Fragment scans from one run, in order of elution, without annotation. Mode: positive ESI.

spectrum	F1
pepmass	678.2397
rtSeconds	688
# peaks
ion 175.0852: 94
ion 177.1385: 86
ion 210.0695: 86
ion 342.2429: 84
ion 364.7582: 86
ion 373.9093: 82
ion 380.7800: 86
ion 397.9239: 87
ion 411.7676: 94
ion 437.2615: 92
ion 467.3411: 102
ion 495.0168: 86
ion 496.3577: 131
ion 525.3909: 89
ion 554.4202: 96
ion 579.3844: 123
ion 607.4223: 113
ion 613.4343: 83
ion 655.7872: 86
ion 667.4614: 121
ion 676.2111: 90
ion 678.2402: 999
$$$$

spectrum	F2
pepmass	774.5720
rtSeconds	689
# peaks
ion 117.0964: 50
ion 158.9726: 49
ion 361.2378: 43
ion 409.7970: 53
ion 482.8335: 55
ion 496.3480: 57
ion 706.5108: 66
ion 715.0183: 47
ion 725.5426: 244
ion 725.8757: 346
ion 726.2086: 333
ion 726.5356: 270
ion 726.8712: 105
ion 727.2100: 61
ion 737.5314: 44
ion 754.8781: 59
ion 755.2409: 61
ion 755.5535: 59
ion 767.5450: 53
ion 771.5762: 71
ion 771.9183: 59
ion 774.5727: 999
$$$$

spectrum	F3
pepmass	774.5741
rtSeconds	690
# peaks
ion 389.2801: 38
ion 395.2672: 34
ion 400.2906: 29
ion 467.3473: 44
ion 482.8420: 39
ion 495.3472: 31
ion 505.3690: 35
ion 511.8630: 42
ion 569.9106: 42
ion 593.4452: 36
ion 725.5396: 172
ion 725.8737: 384
ion 726.2098: 284
ion 726.5455: 189
ion 726.8746: 69
ion 727.5364: 49
ion 727.8820: 36
ion 731.1907: 31
ion 740.2139: 33
ion 755.2133: 57
ion 755.5501: 40
ion 774.5737: 999
$$$$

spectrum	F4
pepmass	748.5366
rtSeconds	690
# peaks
ion 706.1761: 46
ion 706.5140: 46
ion 715.0215: 57
ion 724.8201: 42
ion 725.4756: 41
ion 725.5356: 999
ion 725.8720: 957
ion 726.0980: 48
ion 726.2045: 429
ion 726.5378: 383
ion 726.8771: 192
ion 727.2006: 58
ion 727.5287: 68
ion 735.5560: 42
ion 744.8759: 76
ion 745.8817: 65
ion 746.2065: 45
ion 746.8738: 57
$$$$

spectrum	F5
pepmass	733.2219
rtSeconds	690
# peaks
ion 179.1289: 364
ion 343.2383: 460
ion 351.2409: 507
ion 373.2602: 372
ion 380.2744: 552
ion 380.7630: 424
ion 402.2819: 354
ion 409.2935: 338
ion 431.8120: 328
ion 438.3172: 398
ion 447.3213: 403
ion 460.3278: 411
ion 467.3362: 799
ion 489.3471: 403
ion 496.3564: 453
ion 547.8926: 354
ion 554.4067: 487
ion 576.4125: 333
ion 714.5214: 453
ion 730.8541: 463
ion 731.1969: 999
ion 731.5360: 364
$$$$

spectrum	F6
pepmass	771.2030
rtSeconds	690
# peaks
ion 419.2786: 61
ion 424.2903: 55
ion 429.3027: 56
ion 438.8206: 50
ion 453.3165: 54
ion 453.8314: 53
ion 467.3336: 49
ion 477.3375: 48
ion 482.3398: 96
ion 496.3534: 50
ion 605.4447: 51
ion 725.5401: 903
ion 725.7725: 72
ion 725.8716: 999
ion 726.2064: 594
ion 726.5402: 273
ion 726.8865: 71
ion 727.2126: 51
ion 736.7264: 48
ion 740.8788: 61
ion 741.2222: 49
ion 769.5570: 65
$$$$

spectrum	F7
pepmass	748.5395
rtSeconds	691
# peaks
ion 81.0793: 42
ion 505.8312: 45
ion 714.7719: 54
ion 725.5448: 910
ion 725.8763: 999
ion 725.9816: 51
ion 726.2123: 581
ion 726.5430: 369
ion 726.8801: 109
ion 727.2128: 47
ion 744.8851: 72
ion 745.5483: 69
ion 745.8853: 52
ion 746.1968: 42
ion 746.5260: 58
ion 746.5681: 88
$$$$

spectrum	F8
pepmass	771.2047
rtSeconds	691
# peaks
ion 117.1008: 55
ion 380.2625: 63
ion 395.2713: 63
ion 424.3020: 54
ion 453.3181: 57
ion 477.3278: 60
ion 496.8619: 60
ion 511.3628: 67
ion 540.3892: 53
ion 593.4250: 86
ion 598.4325: 72
ion 622.4540: 54
ion 725.5407: 808
ion 725.8760: 999
ion 726.2127: 541
ion 726.3012: 63
ion 726.5449: 318
ion 726.8737: 81
ion 727.2131: 88
ion 727.2612: 58
ion 737.5579: 71
ion 769.5930: 64
$$$$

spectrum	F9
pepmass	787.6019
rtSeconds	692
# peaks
ion 409.2977: 145
ion 431.8012: 129
ion 446.8038: 139
ion 460.3223: 117
ion 467.8387: 123
ion 475.8510: 145
ion 482.8460: 142
ion 496.3615: 233
ion 496.8618: 124
ion 504.3601: 134
ion 504.8517: 129
ion 540.4038: 117
ion 576.9215: 130
ion 591.4323: 126
ion 620.4430: 187
ion 725.5460: 197
ion 740.2214: 569
ion 740.5520: 999
ion 740.8902: 409
ion 741.2214: 341
ion 772.5708: 116
ion 783.6061: 126
$$$$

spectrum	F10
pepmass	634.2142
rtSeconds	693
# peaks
ion 90.9839: 131
ion 158.9744: 234
ion 179.1265: 122
ion 255.0709: 122
ion 261.0878: 119
ion 263.2122: 114
ion 363.2262: 114
ion 417.8076: 117
ion 439.2972: 115
ion 460.3399: 122
ion 461.3557: 158
ion 467.8390: 188
ion 476.3528: 131
ion 504.3439: 140
ion 511.3735: 124
ion 533.9064: 121
ion 540.8913: 124
ion 603.4548: 117
ion 620.9659: 119
ion 623.7134: 122
ion 629.4213: 167
ion 634.2119: 999
$$$$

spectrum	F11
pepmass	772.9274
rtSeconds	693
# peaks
ion 201.1434: 74
ion 367.2531: 73
ion 395.7834: 73
ion 402.2807: 84
ion 409.7956: 95
ion 438.3140: 139
ion 453.3276: 82
ion 467.3421: 95
ion 477.3256: 76
ion 496.3625: 88
ion 511.3663: 75
ion 540.8864: 78
ion 627.9683: 73
ion 725.5411: 991
ion 725.8756: 999
ion 725.9587: 95
ion 726.2123: 822
ion 726.3107: 74
ion 726.5450: 347
ion 726.8829: 193
ion 727.2003: 151
ion 769.9190: 74
$$$$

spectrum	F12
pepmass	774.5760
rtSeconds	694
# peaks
ion 186.1381: 16
ion 331.2345: 17
ion 409.7833: 15
ion 424.2942: 30
ion 424.7913: 15
ion 430.3087: 15
ion 431.3092: 15
ion 438.3145: 20
ion 453.3168: 32
ion 460.3296: 15
ion 467.3395: 24
ion 511.3578: 22
ion 540.3763: 16
ion 541.3856: 15
ion 651.4779: 18
ion 725.5394: 127
ion 725.8739: 145
ion 726.2088: 118
ion 726.5437: 63
ion 726.8773: 31
ion 727.2116: 15
ion 774.5773: 999
$$$$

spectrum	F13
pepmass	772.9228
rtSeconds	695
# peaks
ion 157.1356: 59
ion 215.1616: 59
ion 351.2398: 77
ion 379.2610: 65
ion 409.2933: 74
ion 424.8000: 88
ion 438.3130: 73
ion 453.3235: 97
ion 496.3511: 96
ion 511.3629: 81
ion 525.3800: 57
ion 569.4141: 65
ion 598.9299: 74
ion 679.4959: 97
ion 725.5403: 876
ion 725.7900: 66
ion 725.8761: 999
ion 726.2101: 589
ion 726.5421: 338
ion 726.8834: 162
ion 727.2039: 87
ion 738.5369: 70
$$$$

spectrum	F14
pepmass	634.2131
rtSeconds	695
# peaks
ion 108.0933: 90
ion 117.1013: 80
ion 158.9740: 192
ion 175.0465: 81
ion 175.0755: 104
ion 216.1884: 82
ion 366.2611: 113
ion 373.2722: 87
ion 381.2497: 88
ion 391.9442: 91
ion 407.7171: 81
ion 417.2915: 84
ion 429.1856: 89
ion 438.3164: 108
ion 438.3589: 89
ion 448.4601: 89
ion 453.3317: 110
ion 489.3618: 82
ion 490.8612: 88
ion 563.4719: 81
ion 632.4904: 91
ion 634.2131: 999
$$$$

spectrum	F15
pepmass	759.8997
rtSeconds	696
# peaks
ion 157.1113: 24
ion 389.2767: 23
ion 402.2842: 29
ion 431.3047: 28
ion 431.8066: 23
ion 460.3143: 22
ion 489.3536: 28
ion 496.3532: 58
ion 547.8989: 23
ion 583.4183: 22
ion 621.4521: 23
ion 693.5043: 23
ion 706.8573: 22
ion 712.3441: 23
ion 724.5388: 31
ion 738.5665: 23
ion 740.2178: 60
ion 740.2983: 24
ion 740.5564: 40
ion 740.8757: 31
ion 741.5661: 25
ion 759.8995: 999
$$$$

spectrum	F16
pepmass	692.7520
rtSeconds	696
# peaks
ion 117.0969: 72
ion 166.1101: 67
ion 201.1398: 69
ion 335.7304: 75
ion 357.2504: 63
ion 361.2408: 63
ion 404.7796: 64
ion 405.2718: 75
ion 416.2876: 67
ion 432.2984: 92
ion 441.3062: 65
ion 475.8491: 64
ion 477.3361: 80
ion 490.3456: 77
ion 504.8555: 67
ion 519.8489: 71
ion 538.7285: 66
ion 554.4115: 90
ion 650.4692: 95
ion 656.2317: 69
ion 670.9899: 75
ion 692.7537: 999
$$$$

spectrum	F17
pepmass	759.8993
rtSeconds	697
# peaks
ion 115.0795: 20
ion 233.1915: 19
ion 351.2437: 19
ion 373.2495: 25
ion 380.2625: 20
ion 409.7927: 19
ion 431.3115: 25
ion 431.8104: 22
ion 438.3188: 29
ion 438.8222: 27
ion 460.3389: 36
ion 467.3394: 29
ion 489.8504: 20
ion 491.3542: 24
ion 518.3766: 25
ion 545.4003: 20
ion 583.4293: 20
ion 679.4952: 19
ion 723.5291: 38
ion 740.5468: 37
ion 740.8993: 24
ion 759.8979: 999
$$$$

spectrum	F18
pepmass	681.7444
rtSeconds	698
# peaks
ion 99.0911: 108
ion 117.0984: 107
ion 337.2360: 62
ion 344.2327: 66
ion 412.2876: 62
ion 446.3439: 68
ion 474.2351: 63
ion 475.3441: 75
ion 511.8924: 65
ion 526.3755: 78
ion 557.3900: 61
ion 582.4194: 73
ion 606.9423: 72
ion 619.7988: 63
ion 645.2169: 93
ion 645.4641: 60
ion 650.4690: 96
ion 654.4807: 84
ion 667.2471: 60
ion 678.4890: 66
ion 679.5076: 60
ion 681.7460: 999
$$$$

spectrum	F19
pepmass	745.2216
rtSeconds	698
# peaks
ion 133.0956: 56
ion 371.2605: 77
ion 389.2745: 49
ion 409.2865: 58
ion 438.3089: 142
ion 438.8138: 55
ion 467.8362: 100
ion 525.8713: 60
ion 603.9348: 56
ion 621.4490: 83
ion 640.9868: 54
ion 691.1882: 48
ion 714.5171: 54
ion 725.5397: 419
ion 725.8740: 515
ion 726.0013: 65
ion 726.2083: 275
ion 726.5435: 136
ion 726.8762: 71
ion 741.2211: 52
ion 741.5692: 52
ion 745.2233: 999
$$$$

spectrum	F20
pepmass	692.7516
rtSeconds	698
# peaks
ion 90.9860: 94
ion 187.1259: 84
ion 315.2137: 82
ion 346.7135: 83
ion 355.0060: 101
ion 366.2464: 90
ion 376.2655: 100
ion 377.2418: 113
ion 393.2370: 92
ion 409.3033: 90
ion 424.8239: 111
ion 483.3396: 115
ion 499.3309: 119
ion 499.3709: 88
ion 518.6884: 86
ion 540.9012: 81
ion 583.4218: 132
ion 606.4244: 92
ion 609.4144: 119
ion 656.2337: 87
ion 683.5109: 104
ion 692.7532: 999
$$$$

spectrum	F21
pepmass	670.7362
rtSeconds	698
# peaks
ion 201.1423: 134
ion 301.7056: 161
ion 312.7654: 126
ion 379.2523: 191
ion 424.7993: 143
ion 438.8658: 158
ion 440.9923: 128
ion 451.6517: 126
ion 453.3264: 213
ion 453.8175: 124
ion 497.3516: 171
ion 511.3570: 129
ion 525.8850: 123
ion 547.8887: 124
ion 584.4196: 213
ion 633.9496: 153
ion 656.2172: 133
ion 656.4708: 180
ion 667.4368: 136
ion 667.7294: 423
ion 667.8215: 220
ion 670.7394: 999
$$$$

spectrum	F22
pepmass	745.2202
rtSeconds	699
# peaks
ion 157.1284: 51
ion 186.1314: 40
ion 273.1989: 40
ion 327.2420: 42
ion 371.2668: 37
ion 380.2766: 58
ion 409.2898: 42
ion 409.7880: 40
ion 447.3180: 63
ion 467.3352: 72
ion 487.3425: 35
ion 496.8561: 44
ion 525.3754: 35
ion 612.4498: 41
ion 641.9950: 34
ion 725.5392: 323
ion 725.8719: 315
ion 726.2087: 251
ion 726.5384: 119
ion 729.5222: 39
ion 737.5493: 39
ion 745.2228: 999
$$$$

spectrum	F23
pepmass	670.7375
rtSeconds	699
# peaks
ion 163.0116: 139
ion 381.7611: 147
ion 388.2700: 126
ion 395.2816: 97
ion 397.2704: 139
ion 402.2758: 100
ion 453.8214: 114
ion 474.3300: 113
ion 497.3446: 125
ion 509.6722: 99
ion 518.3757: 126
ion 548.3818: 108
ion 562.4041: 199
ion 634.2153: 99
ion 636.4595: 132
ion 652.9910: 107
ion 666.6870: 104
ion 667.4435: 99
ion 667.7368: 124
ion 667.8265: 105
ion 668.4489: 162
ion 670.7395: 999
$$$$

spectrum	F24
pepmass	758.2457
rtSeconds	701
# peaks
ion 115.0806: 463
ion 175.1462: 501
ion 344.2323: 523
ion 371.2643: 463
ion 380.2692: 444
ion 389.2742: 813
ion 402.2791: 558
ion 402.7766: 558
ion 409.2932: 680
ion 431.3066: 627
ion 433.2965: 517
ion 438.8065: 731
ion 460.3275: 999
ion 496.8625: 498
ion 505.3637: 466
ion 518.3787: 529
ion 518.8724: 504
ion 525.3777: 680
ion 547.3859: 637
ion 547.8959: 618
ion 679.4974: 495
ion 723.5266: 435
$$$$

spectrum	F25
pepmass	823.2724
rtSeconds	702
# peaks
ion 117.0985: 76
ion 155.0616: 70
ion 342.2407: 71
ion 344.2480: 72
ion 352.2390: 69
ion 446.7966: 74
ion 447.3215: 91
ion 452.8048: 71
ion 497.8604: 96
ion 584.4136: 92
ion 693.7657: 70
ion 704.2571: 87
ion 725.5522: 70
ion 759.5515: 95
ion 759.7278: 85
ion 770.5555: 73
ion 774.2372: 108
ion 774.5592: 231
ion 774.9030: 110
ion 775.2252: 92
ion 775.9030: 126
ion 823.2741: 999
$$$$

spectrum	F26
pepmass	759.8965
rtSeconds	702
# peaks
ion 208.1505: 14
ion 331.2279: 13
ion 373.2529: 18
ion 375.2564: 13
ion 380.2612: 22
ion 431.3012: 14
ion 431.8008: 17
ion 433.3048: 14
ion 438.3147: 21
ion 460.3259: 25
ion 460.8284: 13
ion 467.3339: 18
ion 467.8254: 13
ion 496.3628: 14
ion 518.3698: 25
ion 519.3776: 14
ion 547.3943: 15
ion 554.4036: 13
ion 605.4391: 14
ion 679.4989: 14
ion 737.5434: 13
ion 759.8969: 999
$$$$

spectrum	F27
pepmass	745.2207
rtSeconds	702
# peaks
ion 115.0824: 17
ion 117.0971: 26
ion 380.2670: 37
ion 389.2747: 21
ion 409.2860: 51
ion 438.3157: 31
ion 438.8097: 17
ion 447.3188: 36
ion 467.3319: 23
ion 468.3494: 15
ion 496.3510: 17
ion 496.8567: 24
ion 525.3834: 22
ion 563.4059: 20
ion 583.4252: 15
ion 621.4498: 17
ion 679.5040: 24
ion 680.4991: 15
ion 725.5347: 29
ion 725.8677: 34
ion 737.5436: 24
ion 745.2191: 999
$$$$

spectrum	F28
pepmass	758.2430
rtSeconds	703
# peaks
ion 186.1338: 470
ion 219.1670: 358
ion 273.2007: 410
ion 313.2118: 454
ion 371.2636: 452
ion 375.2566: 594
ion 380.2632: 421
ion 402.2803: 382
ion 409.2876: 999
ion 431.3012: 500
ion 431.7998: 398
ion 438.3108: 344
ion 447.3224: 599
ion 467.3321: 508
ion 489.3480: 416
ion 491.3464: 410
ion 518.3698: 562
ion 518.8686: 448
ion 563.4026: 378
ion 679.4995: 396
ion 723.5428: 344
ion 754.8936: 369
$$$$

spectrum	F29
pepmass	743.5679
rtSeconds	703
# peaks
ion 117.0991: 314
ion 175.1439: 302
ion 186.1352: 517
ion 380.2621: 511
ion 409.2893: 300
ion 409.7908: 258
ion 438.3119: 437
ion 438.8202: 273
ion 447.3141: 461
ion 467.3335: 454
ion 467.8385: 283
ion 496.3596: 559
ion 496.8602: 262
ion 505.3628: 617
ion 525.3799: 222
ion 525.8767: 264
ion 554.8974: 399
ion 679.5005: 381
ion 737.5446: 344
ion 740.2836: 289
ion 740.5517: 999
ion 741.2031: 248
$$$$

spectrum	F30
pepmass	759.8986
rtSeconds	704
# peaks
ion 157.1339: 12
ion 175.1412: 12
ion 215.1612: 12
ion 322.2302: 11
ion 371.2615: 14
ion 373.7580: 14
ion 389.2711: 12
ion 402.2865: 23
ion 409.2874: 22
ion 431.3083: 34
ion 433.3012: 15
ion 438.3174: 13
ion 447.3187: 16
ion 467.3368: 20
ion 489.3597: 11
ion 505.3691: 16
ion 518.3708: 13
ion 525.3807: 15
ion 547.3923: 12
ion 665.4786: 17
ion 735.5093: 12
ion 759.8990: 999
$$$$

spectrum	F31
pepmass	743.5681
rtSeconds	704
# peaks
ion 115.0840: 536
ion 117.0979: 822
ion 380.2650: 977
ion 389.2728: 673
ion 409.2919: 710
ion 409.7956: 759
ion 429.3111: 518
ion 438.3121: 884
ion 447.3184: 739
ion 467.3359: 770
ion 467.8385: 646
ion 496.3575: 598
ion 497.3596: 582
ion 525.3837: 516
ion 554.4014: 635
ion 554.9062: 593
ion 563.4081: 522
ion 621.4517: 659
ion 679.5087: 664
ion 737.5444: 481
ion 740.2115: 609
ion 740.5439: 999
$$$$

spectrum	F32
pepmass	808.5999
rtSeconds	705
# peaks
ion 136.0938: 47
ion 301.1911: 48
ion 358.2348: 50
ion 359.7386: 44
ion 380.2806: 51
ion 395.2706: 58
ion 418.3022: 46
ion 447.3164: 64
ion 511.3702: 71
ion 562.9178: 66
ion 657.4795: 46
ion 723.5436: 80
ion 744.8892: 71
ion 759.5621: 168
ion 759.8957: 187
ion 760.2259: 357
ion 760.5615: 206
ion 760.8929: 91
ion 772.0754: 45
ion 788.9143: 52
ion 806.9523: 52
ion 808.5987: 999
$$$$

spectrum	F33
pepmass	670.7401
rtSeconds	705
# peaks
ion 163.0046: 55
ion 186.1346: 43
ion 197.1225: 48
ion 337.2181: 55
ion 359.2445: 43
ion 373.2470: 65
ion 402.2794: 60
ion 409.2968: 46
ion 424.3000: 100
ion 438.3079: 48
ion 453.3311: 54
ion 461.7166: 50
ion 519.3517: 74
ion 555.3861: 47
ion 591.9236: 72
ion 614.4385: 49
ion 634.0204: 44
ion 650.4443: 46
ion 667.2426: 71
ion 667.4491: 100
ion 668.4498: 96
ion 670.7372: 999
$$$$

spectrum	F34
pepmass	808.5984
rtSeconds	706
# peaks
ion 99.0852: 81
ion 117.0968: 56
ion 223.1534: 57
ion 380.2739: 101
ion 459.8261: 57
ion 460.3218: 80
ion 467.3311: 83
ion 496.3599: 81
ion 496.8620: 67
ion 562.8893: 57
ion 649.4712: 71
ion 744.8998: 75
ion 745.2308: 132
ion 745.5601: 84
ion 750.5416: 64
ion 757.7645: 61
ion 759.5713: 165
ion 759.9037: 262
ion 760.2300: 239
ion 760.5585: 81
ion 760.9006: 99
ion 808.6005: 999
$$$$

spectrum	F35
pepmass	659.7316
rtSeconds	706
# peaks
ion 217.1216: 101
ion 258.1844: 102
ion 300.6915: 98
ion 359.2459: 99
ion 377.9298: 120
ion 386.2937: 106
ion 388.2701: 127
ion 411.3131: 98
ion 431.3075: 103
ion 434.9891: 101
ion 447.3252: 139
ion 482.3406: 132
ion 533.3847: 120
ion 540.3936: 154
ion 552.4264: 99
ion 562.4380: 99
ion 591.4039: 112
ion 628.5509: 121
ion 634.1656: 99
ion 657.2595: 101
ion 657.5089: 179
ion 659.7279: 999
$$$$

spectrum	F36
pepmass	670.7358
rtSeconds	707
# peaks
ion 163.0070: 118
ion 402.7734: 53
ion 402.9330: 53
ion 409.2840: 55
ion 438.3177: 87
ion 448.3291: 51
ion 475.3438: 55
ion 476.3326: 52
ion 478.3479: 66
ion 489.8517: 54
ion 538.0420: 55
ion 547.3923: 57
ion 584.0939: 51
ion 599.4218: 70
ion 648.6295: 54
ion 650.9582: 51
ion 656.9800: 57
ion 667.4338: 173
ion 667.4892: 75
ion 668.4457: 85
ion 668.5140: 85
ion 670.7376: 999
$$$$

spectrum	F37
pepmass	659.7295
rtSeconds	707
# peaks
ion 221.0141: 69
ion 253.0605: 64
ion 313.2169: 59
ion 355.0923: 53
ion 409.2950: 55
ion 410.2833: 53
ion 410.7805: 64
ion 415.7839: 53
ion 445.3080: 59
ion 454.2960: 54
ion 467.3564: 67
ion 475.3395: 61
ion 489.3617: 61
ion 513.0530: 53
ion 518.8663: 55
ion 562.3995: 101
ion 595.4152: 55
ion 644.2977: 56
ion 656.2210: 60
ion 656.7317: 53
ion 659.7314: 999
$$$$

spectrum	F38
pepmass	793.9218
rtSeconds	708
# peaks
ion 371.7670: 48
ion 409.2887: 66
ion 438.8087: 65
ion 467.3271: 56
ion 482.8369: 60
ion 511.3612: 47
ion 511.8678: 70
ion 540.3960: 61
ion 545.8848: 46
ion 740.5851: 47
ion 744.4692: 47
ion 744.8859: 272
ion 745.2233: 521
ion 745.3534: 67
ion 745.5598: 549
ion 745.8931: 291
ion 746.2256: 112
ion 746.5575: 97
ion 774.2292: 58
ion 774.5760: 54
ion 792.2501: 50
ion 793.9243: 999
$$$$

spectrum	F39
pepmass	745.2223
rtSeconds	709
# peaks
ion 99.0868: 13
ion 117.0978: 12
ion 244.1774: 11
ion 351.2487: 13
ion 380.2700: 18
ion 389.2717: 13
ion 409.2912: 21
ion 409.7914: 10
ion 438.3130: 31
ion 438.8159: 14
ion 447.3169: 23
ion 467.3372: 28
ion 467.8393: 16
ion 496.3577: 26
ion 496.8597: 18
ion 505.3659: 17
ion 525.3810: 13
ion 554.4006: 14
ion 621.4565: 12
ion 679.4988: 20
ion 737.5443: 22
ion 745.2220: 999
$$$$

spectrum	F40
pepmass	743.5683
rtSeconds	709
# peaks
ion 175.1431: 350
ion 351.2440: 348
ion 380.2687: 423
ion 380.7743: 474
ion 389.2739: 394
ion 409.2874: 999
ion 409.7896: 504
ion 438.3110: 730
ion 438.8151: 464
ion 447.3170: 790
ion 467.3396: 493
ion 496.3553: 672
ion 496.8640: 601
ion 505.3578: 622
ion 525.3813: 824
ion 554.4008: 477
ion 554.9086: 359
ion 563.4122: 618
ion 612.4504: 510
ion 621.4565: 362
ion 679.5015: 424
ion 737.5472: 461
$$$$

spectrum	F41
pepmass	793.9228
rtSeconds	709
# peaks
ion 90.9859: 57
ion 99.0841: 59
ion 380.2698: 98
ion 389.2695: 67
ion 409.2937: 115
ion 431.3015: 71
ion 431.8014: 59
ion 453.3205: 55
ion 460.8250: 58
ion 496.3521: 69
ion 553.4020: 64
ion 725.8614: 68
ion 744.8856: 331
ion 745.2222: 516
ion 745.5530: 491
ion 745.8879: 346
ion 745.9640: 71
ion 746.2188: 160
ion 746.5604: 68
ion 746.8917: 65
ion 774.5768: 73
ion 793.9237: 999
$$$$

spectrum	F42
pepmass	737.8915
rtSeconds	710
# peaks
ion 117.0957: 291
ion 175.1401: 370
ion 233.1903: 381
ion 342.2326: 370
ion 351.2462: 379
ion 371.2635: 433
ion 380.2687: 637
ion 389.2743: 450
ion 409.2888: 700
ion 438.3138: 445
ion 447.3201: 296
ion 467.3325: 678
ion 467.8384: 443
ion 496.3618: 516
ion 496.8585: 312
ion 497.3538: 320
ion 505.3624: 535
ion 525.3830: 999
ion 554.4105: 368
ion 563.4138: 293
ion 622.4649: 294
ion 679.4998: 366
$$$$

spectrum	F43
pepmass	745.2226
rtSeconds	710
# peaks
ion 186.1342: 10
ion 215.1545: 10
ion 313.2154: 12
ion 322.2219: 11
ion 351.2433: 11
ion 380.2647: 14
ion 389.2741: 9
ion 409.2881: 19
ion 409.7921: 9
ion 438.3115: 17
ion 438.8157: 17
ion 447.3188: 9
ion 467.3373: 15
ion 496.3584: 19
ion 496.8623: 14
ion 505.3620: 15
ion 525.3816: 16
ion 554.4066: 12
ion 583.9274: 8
ion 679.5004: 15
ion 737.5500: 12
ion 745.2234: 999
$$$$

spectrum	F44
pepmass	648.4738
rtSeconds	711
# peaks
ion 179.1279: 133
ion 218.1155: 115
ion 229.1501: 130
ion 233.0153: 140
ion 245.1970: 106
ion 373.2527: 130
ion 395.2796: 118
ion 417.7764: 116
ion 421.9600: 115
ion 437.8206: 152
ion 467.3372: 142
ion 486.7850: 115
ion 496.8990: 113
ion 497.5063: 123
ion 527.3626: 106
ion 556.0712: 125
ion 562.4000: 108
ion 626.7018: 145
ion 634.4547: 120
ion 645.2211: 120
ion 646.8481: 136
ion 648.4687: 999
$$$$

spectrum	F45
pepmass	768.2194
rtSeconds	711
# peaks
ion 150.1088: 58
ion 302.2303: 47
ion 409.2868: 49
ion 629.8062: 54
ion 719.8967: 45
ion 744.8846: 681
ion 745.1390: 82
ion 745.2212: 777
ion 745.3227: 70
ion 745.5563: 999
ion 745.8932: 344
ion 746.2223: 220
ion 746.5449: 121
ion 746.8890: 57
ion 746.9273: 56
ion 751.5153: 52
ion 751.7496: 51
ion 764.2209: 64
ion 764.5716: 53
ion 764.9061: 119
ion 765.2294: 118
ion 766.0380: 49
$$$$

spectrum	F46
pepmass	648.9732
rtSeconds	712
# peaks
ion 53.9259: 98
ion 234.8364: 97
ion 327.2432: 99
ion 343.2331: 93
ion 344.2577: 96
ion 398.2733: 103
ion 419.2703: 134
ion 425.3033: 93
ion 431.3199: 98
ion 435.2743: 93
ion 446.3016: 98
ion 453.3163: 93
ion 454.9909: 98
ion 458.3258: 110
ion 468.3391: 129
ion 489.3485: 134
ion 542.3924: 93
ion 556.3713: 101
ion 633.9490: 102
ion 635.9678: 103
ion 637.7087: 109
ion 648.9738: 999
$$$$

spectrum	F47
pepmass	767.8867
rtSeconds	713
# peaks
ion 158.9750: 69
ion 294.9576: 66
ion 510.0131: 52
ion 680.4987: 53
ion 718.5531: 56
ion 720.3287: 69
ion 744.5212: 57
ion 744.5664: 77
ion 744.8880: 932
ion 745.0493: 55
ion 745.2232: 999
ion 745.5565: 544
ion 745.8890: 373
ion 746.2277: 135
ion 746.3404: 56
ion 746.5571: 108
ion 763.8823: 58
ion 764.2211: 83
ion 764.5684: 145
ion 764.9024: 83
ion 765.2366: 69
ion 765.5862: 69
$$$$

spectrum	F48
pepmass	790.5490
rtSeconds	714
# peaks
ion 117.0991: 83
ion 175.1447: 88
ion 186.1355: 89
ion 331.2441: 69
ion 395.2700: 72
ion 409.2850: 74
ion 424.2910: 71
ion 438.3169: 64
ion 453.3162: 94
ion 489.3492: 93
ion 496.8568: 67
ion 511.3658: 125
ion 540.3850: 121
ion 583.4268: 83
ion 651.4625: 72
ion 709.5041: 74
ion 744.8835: 999
ion 745.2179: 827
ion 745.5535: 699
ion 745.6362: 72
ion 745.8951: 378
ion 746.2150: 198
$$$$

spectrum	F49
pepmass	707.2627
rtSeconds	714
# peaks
ion 115.0872: 92
ion 143.0972: 97
ion 175.1404: 94
ion 177.1218: 96
ion 186.1368: 104
ion 230.9952: 92
ion 267.0103: 94
ion 344.8974: 96
ion 410.2681: 97
ion 449.2961: 125
ion 503.2823: 97
ion 512.3434: 94
ion 519.0358: 105
ion 533.3962: 156
ion 577.4161: 97
ion 598.4254: 178
ion 648.7142: 104
ion 662.5037: 96
ion 670.4897: 94
ion 692.9961: 104
ion 702.4061: 109
ion 707.2587: 999
$$$$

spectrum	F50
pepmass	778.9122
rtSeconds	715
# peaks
ion 117.1030: 68
ion 228.8251: 65
ion 372.2660: 59
ion 375.2599: 86
ion 380.2628: 112
ion 409.2885: 85
ion 430.2946: 64
ion 460.3269: 128
ion 467.3328: 87
ion 490.3530: 65
ion 496.3670: 101
ion 499.3524: 61
ion 547.4000: 107
ion 605.4377: 88
ion 621.4544: 67
ion 725.8615: 60
ion 741.2715: 60
ion 759.8892: 109
ion 760.2232: 64
ion 770.8708: 66
ion 776.6440: 63
ion 778.9111: 999
$$$$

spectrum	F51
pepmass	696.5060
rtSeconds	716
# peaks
ion 133.0610: 116
ion 180.1190: 132
ion 259.1878: 119
ion 337.2173: 112
ion 392.2677: 122
ion 417.2847: 127
ion 446.3159: 156
ion 460.3239: 115
ion 475.3303: 130
ion 475.8359: 132
ion 510.3622: 113
ion 570.4031: 144
ion 581.7318: 127
ion 584.9393: 116
ion 635.4713: 127
ion 637.4574: 115
ion 648.4800: 119
ion 659.7288: 236
ion 681.6764: 115
ion 692.4945: 116
ion 693.5098: 300
ion 696.5040: 999
$$$$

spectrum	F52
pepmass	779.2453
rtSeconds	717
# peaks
ion 175.1434: 66
ion 313.7149: 44
ion 314.2173: 37
ion 351.7528: 37
ion 389.2661: 31
ion 402.7730: 63
ion 409.2888: 45
ion 438.8139: 36
ion 460.3218: 46
ion 496.3577: 42
ion 496.8659: 29
ion 505.3619: 33
ion 518.3798: 35
ion 547.8940: 39
ion 563.4448: 28
ion 607.4618: 34
ion 622.4713: 28
ion 723.5241: 34
ion 737.5342: 34
ion 776.5739: 32
ion 777.7415: 36
ion 779.2458: 999
$$$$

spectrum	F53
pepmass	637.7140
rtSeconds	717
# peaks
ion 88.0592: 134
ion 115.0831: 122
ion 158.9752: 123
ion 231.1073: 186
ion 308.7068: 127
ion 388.2674: 207
ion 391.0065: 118
ion 394.2603: 122
ion 394.7737: 125
ion 396.9412: 136
ion 401.9396: 166
ion 409.2906: 188
ion 431.3064: 118
ion 439.8110: 132
ion 447.3138: 170
ion 525.9207: 138
ion 531.8781: 118
ion 576.4230: 168
ion 598.9319: 120
ion 605.4252: 125
ion 625.6569: 123
ion 637.7171: 999
$$$$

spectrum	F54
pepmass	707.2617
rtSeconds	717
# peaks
ion 117.1008: 198
ion 151.0919: 190
ion 152.0955: 167
ion 337.2299: 213
ion 377.2567: 167
ion 405.2745: 177
ion 453.3161: 158
ion 465.9843: 167
ion 466.3493: 200
ion 482.3604: 181
ion 499.3524: 169
ion 511.8778: 156
ion 525.3832: 242
ion 525.8862: 211
ion 554.8996: 161
ion 570.4138: 183
ion 650.9811: 158
ion 672.9894: 236
ion 679.5009: 158
ion 687.6638: 158
ion 695.4744: 169
ion 707.2587: 999
$$$$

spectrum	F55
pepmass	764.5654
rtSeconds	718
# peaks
ion 115.0831: 74
ion 117.1000: 74
ion 244.1831: 84
ion 380.2637: 90
ion 409.2923: 261
ion 447.3177: 111
ion 467.8486: 81
ion 496.8607: 124
ion 525.3811: 76
ion 554.4023: 75
ion 583.9156: 78
ion 621.4611: 79
ion 729.5243: 134
ion 744.8836: 473
ion 745.2170: 576
ion 745.5655: 381
ion 745.8834: 177
ion 746.2308: 89
ion 757.5203: 81
ion 759.9751: 76
ion 762.2512: 79
ion 764.5698: 999
$$$$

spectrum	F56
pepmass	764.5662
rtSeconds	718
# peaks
ion 97.0707: 51
ion 158.9738: 51
ion 233.1924: 45
ion 380.2645: 66
ion 409.2842: 60
ion 410.2957: 47
ion 438.3121: 69
ion 447.3255: 54
ion 467.3331: 71
ion 496.3545: 164
ion 496.8486: 48
ion 505.3758: 76
ion 525.3881: 46
ion 525.8849: 57
ion 621.4484: 51
ion 729.2593: 87
ion 737.5421: 77
ion 744.8815: 226
ion 745.2192: 205
ion 745.5574: 145
ion 760.2253: 45
ion 764.5668: 999
$$$$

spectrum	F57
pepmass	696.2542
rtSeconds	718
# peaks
ion 151.0891: 87
ion 386.9279: 104
ion 391.9417: 93
ion 435.3145: 98
ion 438.3019: 144
ion 469.6725: 112
ion 490.3421: 89
ion 492.4273: 93
ion 492.6788: 105
ion 499.6844: 100
ion 526.8727: 116
ion 562.3867: 95
ion 577.4005: 128
ion 638.2190: 98
ion 659.7194: 89
ion 659.9824: 92
ion 681.4723: 139
ion 687.0053: 124
ion 690.3495: 91
ion 692.5018: 111
ion 693.5164: 97
ion 696.2545: 999
$$$$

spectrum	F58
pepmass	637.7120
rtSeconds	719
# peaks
ion 158.9709: 125
ion 184.9937: 99
ion 231.1037: 87
ion 235.1712: 82
ion 253.0500: 81
ion 287.1969: 81
ion 300.2036: 90
ion 333.2137: 97
ion 391.2498: 115
ion 416.9629: 97
ion 438.3019: 87
ion 441.2870: 90
ion 481.8572: 82
ion 487.8631: 86
ion 512.1420: 86
ion 521.3656: 82
ion 525.8978: 89
ion 561.0594: 82
ion 612.9604: 86
ion 623.9061: 120
ion 633.6218: 118
ion 637.7119: 999
$$$$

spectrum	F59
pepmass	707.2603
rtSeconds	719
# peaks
ion 157.1104: 91
ion 186.1257: 81
ion 364.2527: 85
ion 409.2986: 86
ion 423.2298: 116
ion 434.2823: 93
ion 437.2995: 94
ion 440.2853: 139
ion 451.3035: 81
ion 468.3249: 81
ion 470.9918: 108
ion 473.1932: 121
ion 575.9096: 92
ion 648.8146: 99
ion 670.4733: 107
ion 670.7307: 183
ion 687.8341: 82
ion 691.8393: 92
ion 696.2436: 88
ion 699.0192: 87
ion 704.2768: 89
ion 707.2588: 999
$$$$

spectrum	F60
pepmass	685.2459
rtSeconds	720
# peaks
ion 175.0033: 98
ion 195.1641: 93
ion 345.2144: 126
ion 396.6588: 98
ion 403.2688: 100
ion 406.9359: 107
ion 410.2688: 109
ion 417.2912: 156
ion 424.2876: 129
ion 447.1193: 99
ion 482.3390: 148
ion 504.8337: 102
ion 540.3984: 110
ion 541.3826: 98
ion 560.7437: 102
ion 562.4094: 169
ion 649.6551: 113
ion 655.8463: 94
ion 670.7046: 105
ion 682.7395: 104
ion 683.4620: 135
ion 685.2498: 999
$$$$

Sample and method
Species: Mus musculus
MS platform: maXis
Study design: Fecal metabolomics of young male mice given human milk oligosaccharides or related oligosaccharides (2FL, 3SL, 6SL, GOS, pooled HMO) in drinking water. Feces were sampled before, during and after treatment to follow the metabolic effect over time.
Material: feces
Time: day after treatment: d18
Treatment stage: Post-treatment
Method: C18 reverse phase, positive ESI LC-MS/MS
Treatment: drinking water only (control)
